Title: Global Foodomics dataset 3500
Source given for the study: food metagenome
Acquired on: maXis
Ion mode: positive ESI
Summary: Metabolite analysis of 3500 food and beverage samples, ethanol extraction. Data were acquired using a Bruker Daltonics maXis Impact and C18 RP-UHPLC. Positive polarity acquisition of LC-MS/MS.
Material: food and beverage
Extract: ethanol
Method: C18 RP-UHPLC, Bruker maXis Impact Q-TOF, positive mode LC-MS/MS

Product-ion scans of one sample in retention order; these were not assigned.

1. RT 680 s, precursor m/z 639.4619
117.0948;49
203.0550;45
313.2021;44
371.2518;42
380.2589;61
389.2543;74
409.2731;95
409.7717;52
438.3040;77
447.2998;126
467.3177;53
505.3375;82
563.3904;50
621.4271;44
636.4471;54
639.4575;999

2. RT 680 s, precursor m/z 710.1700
89.0614;257
117.0911;391
133.0887;696
147.1045;348
165.1008;217
180.1078;160
186.1239;282
203.0554;160
205.1445;188
237.1535;262
245.1664;172
257.1421;262
302.1823;161
373.2261;163
405.2507;158
417.2594;179
477.3245;165
504.8391;160
505.3440;156
563.3746;242
573.4917;382
706.8156;736
707.1487;999
707.4833;678
707.8211;215
707.9675;242
708.2173;165
708.4714;181

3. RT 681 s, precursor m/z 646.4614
99.0838;92
117.0936;164
175.1351;105
186.1270;145
233.1781;83
313.2014;87
331.2143;103
351.2322;74
380.2538;334
380.7527;74
389.2554;262
409.2723;148
409.7722;137
438.2930;222
438.8033;78
447.2987;439
467.3140;275
496.3345;219
496.8333;112
505.3470;155
563.3796;261
564.3831;139
612.9269;104
621.4218;380
643.4408;972
643.7787;999
644.1120;600
644.4490;171

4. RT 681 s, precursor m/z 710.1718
89.0613;401
117.0928;188
133.0890;496
159.1388;207
175.1354;249
177.1149;239
187.1157;190
213.1135;153
359.2164;204
371.2426;153
389.2532;173
417.2726;167
438.2903;157
446.2968;154
475.3086;216
496.3339;176
573.4971;249
607.4017;164
667.4312;165
679.4622;176
695.4603;156
706.8156;419
707.1539;999
707.4848;604
707.8137;215
708.1465;281
708.2162;207
708.4592;295

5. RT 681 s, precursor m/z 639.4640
117.0926;85
175.1411;73
371.2486;55
380.2506;73
389.2564;107
409.2725;88
438.2944;60
438.7935;57
447.2986;147
467.3115;135
467.8154;65
496.3369;103
505.3441;116
525.3577;75
563.3986;80
621.4286;86
639.4586;999

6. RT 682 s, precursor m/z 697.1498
89.0617;93
103.0774;47
133.0880;147
159.1443;60
177.1085;47
203.0589;49
213.1143;68
373.2432;48
380.2556;60
395.2512;58
447.2950;63
477.2985;58
496.3339;48
510.3279;53
540.3610;47
563.3851;62
648.4495;65
651.4364;65
697.1447;999

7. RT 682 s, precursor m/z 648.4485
117.0899;23
157.1077;20
186.1259;25
313.2062;22
342.2226;23
351.2249;27
371.2402;21
380.2448;23
380.7583;32
389.2522;45
409.2714;38
438.2920;33
438.7990;28
447.2953;58
467.3141;38
467.8065;22
487.3321;26
496.3363;44
496.8448;30
505.3382;52
506.3424;23
525.3589;20
545.3710;20
563.3745;45
564.3751;20
621.4268;43
645.9304;22
648.4494;999

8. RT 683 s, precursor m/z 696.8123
89.0632;76
103.0735;47
115.0794;45
133.0868;97
173.1023;51
186.1277;54
190.9051;44
313.2012;45
365.1097;109
389.2613;94
395.2723;45
417.2583;58
431.2669;67
438.2955;44
447.2967;47
511.3435;62
512.3430;43
549.3643;75
569.3772;45
643.7743;48
651.4385;69
679.4654;63
693.4788;71
693.5374;49
696.8109;999

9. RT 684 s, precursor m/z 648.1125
117.0927;54
157.1058;24
175.1342;22
351.2293;27
371.2438;31
380.2504;42
389.2545;38
390.2589;24
409.2707;54
409.7709;21
438.2928;45
447.3006;66
467.8120;20
496.3356;47
496.8343;44
505.3401;89
525.3512;21
525.8608;20
545.3731;22
563.3796;32
621.4258;43
622.4247;20
644.4469;27
645.4379;32
645.6689;26
645.9326;23
646.1756;21
648.1121;999

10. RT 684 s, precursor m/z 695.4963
89.0613;250
103.0736;155
117.0912;208
147.1037;148
151.0882;189
157.0999;148
165.1021;140
177.1133;138
303.1793;157
366.2267;133
395.2454;140
395.7544;148
409.2527;182
419.2662;193
447.2970;153
453.3010;169
482.3255;250
496.3438;249
505.3409;155
621.4229;240
679.4384;198
691.9391;145
691.9761;147
692.1389;504
692.4747;999
692.8088;561
693.1474;544
693.4695;215

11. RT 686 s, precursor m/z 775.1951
89.0605;364
103.0759;124
133.0864;384
145.1243;158
147.1039;234
151.0904;113
158.0947;197
177.1161;320
186.1277;182
191.1307;201
199.0949;145
208.1386;129
213.1121;173
236.2413;92
253.1673;88
431.2669;139
432.2717;93
497.3222;94
599.4008;85
665.4269;113
679.4305;94
711.4507;91
721.8172;94
769.4909;89
771.5060;86
773.5067;184
773.6382;86
775.1992;999

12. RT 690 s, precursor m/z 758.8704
89.0615;309
103.0778;359
117.0957;307
129.0926;260
133.0879;609
147.1020;459
158.0950;285
159.1410;295
172.1110;271
177.1144;287
184.0765;320
186.1267;295
191.1299;415
199.0998;318
213.1116;496
215.1469;342
373.2264;260
461.2791;296
505.3213;243
519.3379;280
621.4890;258
697.4409;252
714.9761;276
724.4661;260
755.5138;944
755.8479;999
756.1880;897
756.5035;470

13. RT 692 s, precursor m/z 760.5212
89.0630;88
133.0893;193
147.1056;110
159.1396;125
164.0141;124
177.1143;181
180.1048;73
184.0756;160
186.1280;120
187.1112;86
191.1302;106
205.1464;105
213.1130;84
244.1661;79
254.1584;74
365.2275;76
387.2393;79
403.2500;73
417.2654;75
429.3009;75
461.3003;81
519.3307;93
599.5155;123
621.4975;87
639.4988;140
737.4774;79
758.7507;84
760.5194;999

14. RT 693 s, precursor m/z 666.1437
115.0809;167
151.0873;149
175.1350;233
186.1226;279
313.2105;172
351.2317;149
371.2419;376
371.7506;163
380.2499;207
389.2569;229
409.2651;257
429.2918;156
438.2896;455
438.7910;209
447.2967;526
467.8167;192
496.3400;315
505.3272;152
525.3570;213
563.3729;200
621.4220;365
662.7835;586
663.1258;999
663.4559;858
663.7935;352
664.1226;321
664.1866;218
664.4394;299

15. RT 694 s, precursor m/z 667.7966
99.0832;24
117.0937;87
137.1045;22
157.1061;29
175.1359;31
186.1273;36
244.1673;21
313.2033;28
342.2366;25
351.2250;32
371.2438;26
380.2565;51
389.2530;44
409.2627;38
409.7712;24
438.2956;28
447.2971;59
448.2976;23
467.8129;27
468.3243;25
496.3351;44
505.3452;48
563.3785;24
564.3943;29
583.3994;21
621.4236;28
622.4350;21
667.7963;999

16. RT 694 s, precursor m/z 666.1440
117.0939;140
133.0858;121
175.1342;145
313.2055;134
322.2063;129
331.2174;149
342.2294;147
380.2531;196
389.2521;301
409.2786;157
438.2890;375
447.2980;210
467.3059;191
468.3231;120
496.3365;129
505.3452;375
506.3390;117
525.3616;177
525.8663;120
563.3841;234
621.4282;194
662.7921;617
663.1262;999
663.4534;559
663.7939;236
663.9421;181
664.1276;143
664.1901;173

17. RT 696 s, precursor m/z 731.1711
89.0620;67
133.0860;94
145.1233;44
147.1068;32
151.0863;51
175.1383;31
177.1127;79
178.1140;30
186.1238;29
191.1318;53
199.0928;39
208.1420;40
209.1304;30
213.1118;54
359.2094;29
389.2556;36
405.2506;31
417.2604;64
431.2717;30
489.3178;46
525.3435;29
562.3702;29
637.4099;44
677.4692;41
695.4604;35
709.4390;32
727.4736;47
731.1695;999

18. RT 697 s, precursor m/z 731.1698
89.0620;105
129.0934;46
133.0858;105
147.1022;37
159.1411;38
177.1152;66
179.1199;41
187.1162;47
191.1273;38
193.1342;48
205.1454;42
215.1409;40
387.2375;38
417.2529;42
446.2931;58
447.2982;59
460.2894;45
467.3112;52
471.2942;40
504.3289;39
505.3410;55
518.3522;38
525.3440;42
569.3794;39
621.4213;43
695.4572;42
727.4813;73
731.1680;999

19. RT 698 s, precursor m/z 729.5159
89.0612;273
133.0885;223
145.1245;191
159.1382;128
177.1162;177
186.1296;199
191.1329;151
193.1377;175
213.1088;179
224.1423;117
359.1989;147
359.2213;145
389.2537;144
417.2690;178
429.2810;140
475.3186;172
504.3290;138
562.8742;117
563.3877;125
605.3941;118
726.1661;617
726.2355;158
726.4960;999
726.8360;378
727.1607;366
727.3374;118
727.4761;381
727.5875;171

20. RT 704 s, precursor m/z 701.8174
87.0453;51
117.0910;49
133.0874;79
213.1113;65
227.1303;47
237.1619;47
342.2275;46
380.2489;76
431.2737;57
460.3050;52
467.3104;44
549.3565;57
592.0310;47
698.0144;79
698.5051;176
699.0089;68
699.5748;51
699.7072;46
701.8181;999

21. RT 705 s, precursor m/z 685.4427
99.0824;9
159.1413;8
177.1185;9
329.2121;9
409.2715;8
563.3760;11
609.4005;14
665.4666;9
682.1298;21
682.2042;14
682.4672;34
682.6227;8
682.8010;26
683.1333;17
683.4428;35
685.4430;999

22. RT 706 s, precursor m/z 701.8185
89.0658;36
133.0878;39
175.1346;30
186.1301;34
233.1718;37
372.2312;30
373.2471;39
375.2395;32
389.2553;30
409.2678;33
439.2938;30
460.8068;31
489.3277;50
491.3075;39
505.3322;30
518.8526;31
563.3827;31
576.3924;32
605.4061;42
605.5607;33
698.0054;34
698.5014;80
699.0038;36
699.5801;41
701.8193;999

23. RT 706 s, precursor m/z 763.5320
89.0626;108
101.0727;999
103.0778;136
133.0878;225
145.1201;114
147.1035;203
158.0959;118
177.1133;138
184.0776;204
186.1267;92
191.1285;107
213.1129;148
431.2669;87
461.2784;97
505.3074;96
599.5078;88
621.4822;104
711.8210;96
720.4737;91
739.4644;85
760.1877;89
760.5123;175
760.7830;131
760.8577;222
761.0687;118
761.1841;130
761.3433;88
761.5193;111

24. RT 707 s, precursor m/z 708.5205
89.0621;29
191.1331;27
363.1827;22
439.2121;108
440.2051;21
495.2716;724
496.2724;213
497.2779;38
551.3363;941
551.4492;21
552.3395;387
553.3435;78
607.2832;22
607.3958;999
608.4017;529
609.4062;84
663.4627;902
664.4653;424
665.4674;140
681.4496;24
686.8151;26
687.1326;52
687.4808;22
705.4821;40
705.5680;26
708.5267;30

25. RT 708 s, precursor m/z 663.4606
383.1425;58
439.2071;276
440.2123;157
441.2195;55
495.2727;999
496.2757;348
497.2715;87
551.3350;851
552.3361;309
607.3939;524
608.4072;218
663.4613;335

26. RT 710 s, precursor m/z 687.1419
99.0840;25
175.1355;31
215.1467;30
322.2127;25
351.2349;37
371.2421;47
380.2523;45
389.2545;44
409.2688;49
409.7767;30
438.2942;44
447.2993;69
467.3187;64
467.8139;38
495.3346;28
496.3311;57
496.8286;33
505.3465;70
525.8378;24
554.3739;22
563.3829;44
563.4606;28
564.3875;34
621.4255;57
633.4423;24
679.4601;63
685.4417;613
687.1412;999

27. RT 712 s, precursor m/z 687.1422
87.0451;26
117.0937;27
175.1323;22
233.1761;21
351.2286;24
371.2420;21
380.2530;34
380.7521;30
389.2491;37
409.2729;54
429.2920;28
438.2900;52
438.7907;24
447.2989;65
467.3127;37
467.8141;55
496.3340;40
505.3411;52
563.3868;19
563.4709;24
583.9025;20
621.4164;59
667.7941;21
679.4718;45
680.4704;22
683.4712;19
685.4443;257
687.1400;999

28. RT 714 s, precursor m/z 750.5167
89.0608;110
103.0779;73
133.0861;150
177.1149;89
186.1267;62
191.1311;48
213.1149;55
215.1439;55
387.2459;63
389.2645;43
408.2590;53
431.2650;54
445.2853;44
461.2763;46
491.3215;54
504.3363;49
519.3352;70
533.3402;56
562.3650;65
621.4246;75
622.4053;45
665.4172;44
723.7188;45
737.4843;45
747.4856;76
748.5367;456
748.7522;49
750.5160;999

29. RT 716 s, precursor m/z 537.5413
281.2974;148
282.2828;999
283.2844;177
299.3094;280
300.3134;42
381.8077;44
426.7989;28
537.5439;36

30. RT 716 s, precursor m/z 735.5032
89.0603;69
117.0928;143
131.1103;76
133.0874;104
159.1382;56
186.1246;97
191.1320;108
201.1268;80
213.1098;119
227.1277;66
288.1933;67
380.2356;56
417.2610;62
419.2593;75
431.2800;57
438.2944;56
453.3009;75
475.2926;62
482.3177;64
496.3166;63
554.3627;70
592.3764;64
599.5088;75
659.4088;59
687.1439;87
687.4921;76
733.6259;104
735.5069;999

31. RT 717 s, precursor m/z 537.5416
281.2984;158
282.2823;999
283.2854;177
284.2874;23
299.3096;240
300.3154;45
537.5422;43

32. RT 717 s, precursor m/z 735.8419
117.0913;70
133.0906;63
159.1440;47
177.1170;92
191.1284;76
342.2283;49
373.2338;49
380.2470;45
387.2379;46
395.2506;50
408.2543;45
410.2604;48
424.2769;54
438.2845;71
447.2708;46
453.2973;73
505.3324;46
533.3339;43
540.3451;50
599.5084;63
615.4992;44
665.4246;58
687.1388;49
732.4612;45
733.4785;93
733.6113;72
733.7661;50
735.8418;999

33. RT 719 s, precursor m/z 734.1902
89.0611;355
103.0782;277
117.0938;219
147.1003;498
158.0939;274
165.0998;315
177.1157;336
186.1283;296
193.1335;255
199.0974;322
213.1159;315
215.1491;222
344.2166;229
389.2393;215
403.2331;217
409.2753;224
424.2778;443
438.3004;367
563.3625;296
563.4756;825
564.4882;253
651.4406;255
709.4748;272
730.8353;610
731.1700;999
731.4967;782
731.8417;441
732.1703;281

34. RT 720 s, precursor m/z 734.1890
89.0563;250
133.0873;464
177.1155;234
193.1303;283
199.0925;390
213.1078;381
259.1739;281
401.2497;234
447.2878;230
489.3244;243
496.8370;243
505.3317;234
511.3392;223
541.3433;232
563.4736;390
621.4261;314
651.4285;261
677.4525;252
679.4797;254
709.4490;223
723.4592;332
725.4692;256
730.8314;836
730.9742;259
731.1693;999
731.5035;787
731.8427;299
732.5050;288

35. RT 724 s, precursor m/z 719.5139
103.0733;186
133.0863;149
145.1244;133
173.1017;128
177.1142;216
191.1337;182
203.1638;123
213.1188;157
312.2042;133
317.2122;123
431.2848;128
461.3057;140
467.8098;126
505.3335;175
547.3698;135
549.3081;128
553.3726;143
563.3869;123
576.3871;144
634.4263;182
635.3948;234
716.1519;337
716.4531;363
716.4984;999
716.8270;448
717.1671;188
717.5082;169
717.9626;212

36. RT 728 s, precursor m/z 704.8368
117.0909;305
147.1066;250
159.1416;191
215.1489;327
291.2199;211
313.2062;362
351.2312;202
389.2222;250
389.2462;266
409.2710;268
409.7816;246
438.2894;235
447.2956;419
467.3103;292
467.8243;272
496.3278;277
505.3418;500
525.3546;305
545.3695;277
554.3713;193
574.3977;193
621.4200;426
679.4725;246
701.4785;799
701.8161;999
702.1476;687
702.4904;320
702.8098;230

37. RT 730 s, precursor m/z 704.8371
117.0949;183
133.0909;177
157.1218;279
233.1792;171
287.1768;167
322.2067;307
351.2271;212
389.2521;250
390.2610;240
409.2760;322
409.7856;195
438.2946;665
438.7934;206
447.3000;513
467.3145;444
496.3380;352
505.3332;301
525.3556;256
525.8610;303
554.3736;179
563.3642;216
612.4178;177
621.4228;246
679.4562;242
701.4861;667
701.8201;999
702.1485;643
702.4827;322

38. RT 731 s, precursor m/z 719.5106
89.0616;161
103.0776;137
164.1114;175
177.1136;143
191.1317;260
194.1207;137
200.1468;145
237.1563;148
244.1701;267
373.2457;199
431.2704;155
447.2961;166
489.8316;275
549.3395;161
563.3949;172
665.4512;139
709.4657;148
716.1631;369
716.4966;999
716.6293;148
716.8298;414
717.1602;155
717.4710;137
717.8408;179
719.5082;139

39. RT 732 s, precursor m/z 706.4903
117.0923;32
133.0856;22
186.1254;30
233.1824;23
342.2199;19
351.2313;19
371.2460;18
380.2485;30
389.2548;49
409.2708;37
409.7761;25
438.2975;64
438.7943;23
447.2921;66
467.3143;42
467.8178;29
497.3359;25
503.3273;17
505.3441;25
525.3588;46
554.3741;25
563.3819;34
621.4250;24
679.4679;38
686.8103;19
703.5567;27
704.5142;70
706.4880;999

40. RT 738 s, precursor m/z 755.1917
89.0606;86
117.0912;47
133.0871;138
147.0995;53
151.0864;134
177.1147;71
199.0976;65
213.1160;47
215.1460;82
222.1559;53
395.2556;61
431.2627;51
438.2935;52
453.2963;88
470.2818;55
505.3077;52
511.3396;54
584.8680;54
687.5570;49
706.4933;61
730.9697;55
741.2333;49
744.0677;46
751.9897;62
752.1564;60
752.7327;55
753.4938;50
755.1888;999

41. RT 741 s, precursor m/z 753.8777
89.0613;359
133.0876;572
158.0949;297
159.1399;467
177.1140;619
187.1206;494
191.1296;305
199.0946;273
213.1097;386
244.1688;370
271.1509;254
373.2396;343
395.2636;246
419.2707;313
445.2817;248
460.3050;257
482.8227;275
737.4991;240
743.2307;240
750.1789;532
750.5153;999
750.6373;424
750.7715;265
750.8477;867
751.1160;310
751.3604;302
751.9911;251
752.3389;243

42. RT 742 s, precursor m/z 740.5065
89.0627;81
133.0886;100
147.0951;55
177.1139;112
191.1310;79
213.1099;102
244.1674;49
271.1521;68
373.2239;51
380.2343;74
409.2715;58
438.7928;55
489.3271;55
489.8260;54
496.3395;58
599.5107;200
605.4798;49
637.3785;50
667.4279;57
709.4426;61
731.4757;54
737.5142;70
737.7643;63
737.9648;56
738.0904;52
738.2201;126
738.4568;62
740.5124;999

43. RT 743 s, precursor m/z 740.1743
87.0478;61
89.0638;59
147.1040;75
177.1128;132
191.1270;67
213.1091;60
215.1499;70
313.2049;62
343.2134;63
351.2296;87
409.2735;75
438.2919;63
447.2851;94
448.2988;56
460.2983;64
489.3276;101
510.3316;60
563.3552;73
599.5068;152
665.4476;82
736.5944;69
736.9827;57
737.5130;104
738.0585;56
738.1309;59
738.2000;98
738.3394;74
740.1772;999

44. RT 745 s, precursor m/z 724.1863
133.0870;411
147.1051;347
159.1362;250
271.1520;250
373.2278;320
438.2917;417
438.7822;256
496.3368;301
496.8292;277
505.3433;238
605.5555;390
605.7220;241
627.5355;426
661.5364;323
679.4609;369
685.4404;524
720.4620;231
720.8266;764
721.1640;999
721.4934;484
721.5850;250
721.8337;445
722.2411;500

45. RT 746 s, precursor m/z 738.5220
117.0911;468
133.0856;585
147.1051;284
177.1142;343
199.0966;321
208.1376;304
213.1130;378
244.1666;261
409.7809;292
431.2784;315
433.2780;264
447.3032;386
489.3255;400
518.3329;358
525.3573;298
599.5110;290
605.4833;307
723.4642;309
735.5064;939
735.8411;999
736.0398;307
736.1832;959
736.3137;304
736.4608;340
736.5046;545
736.7650;304
736.8521;409
736.9863;307

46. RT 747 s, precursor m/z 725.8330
117.0933;53
133.0853;77
157.1224;53
186.1269;70
193.1325;58
389.2570;69
438.2914;101
447.3014;111
448.3040;53
495.3316;51
496.8414;45
519.3298;49
525.3552;79
605.5588;88
627.5326;51
661.5448;97
662.5442;63
679.4576;58
685.4678;49
723.4773;86
723.9618;48
724.1251;61
725.8375;999

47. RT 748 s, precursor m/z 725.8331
103.0763;46
147.1021;54
177.1141;64
213.1151;41
371.2431;46
387.2412;43
389.2615;55
409.2668;68
438.2959;66
505.3374;108
525.3610;44
533.3367;47
605.5571;56
612.4149;42
649.4261;39
661.5367;104
685.4370;40
706.1566;47
722.4987;57
723.3129;45
723.4741;61
723.8464;83
725.8324;999

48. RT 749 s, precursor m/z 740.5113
89.0599;47
117.0921;76
177.1162;70
191.1288;38
213.1119;49
311.8638;39
329.1974;51
373.2331;43
431.2857;57
489.3282;51
506.3115;40
599.5214;68
603.4201;41
605.4811;81
609.3884;50
642.4132;44
737.4842;100
737.7483;76
737.8442;61
738.0353;64
738.4752;58
740.5104;999

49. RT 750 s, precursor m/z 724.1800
117.0944;402
133.0862;299
157.1240;307
177.1021;358
186.1264;307
273.1893;364
277.1773;284
380.2425;367
409.2621;346
409.7734;290
438.2952;567
438.7923;307
467.3152;517
475.3028;260
505.3321;360
525.3585;402
525.8483;325
563.3817;431
605.5484;349
621.4194;299
627.5330;370
661.5430;275
679.4583;627
720.8270;500
721.1653;999
721.4963;706
721.8347;570
722.4787;272

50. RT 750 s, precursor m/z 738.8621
117.0932;398
133.0868;608
159.1398;391
171.1190;288
177.1143;302
199.0960;264
205.1444;371
213.1141;587
374.2343;505
387.2336;278
401.2469;299
402.2541;292
417.2567;278
599.4972;371
600.5078;453
631.3975;295
695.4401;288
709.4401;340
730.1075;268
735.5049;999
735.6672;261
735.8368;865
736.1743;679
736.5036;498
736.7468;350
736.8186;295
736.9944;354

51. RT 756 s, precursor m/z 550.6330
298.3483;37
547.3864;51
548.3885;33
550.6318;999
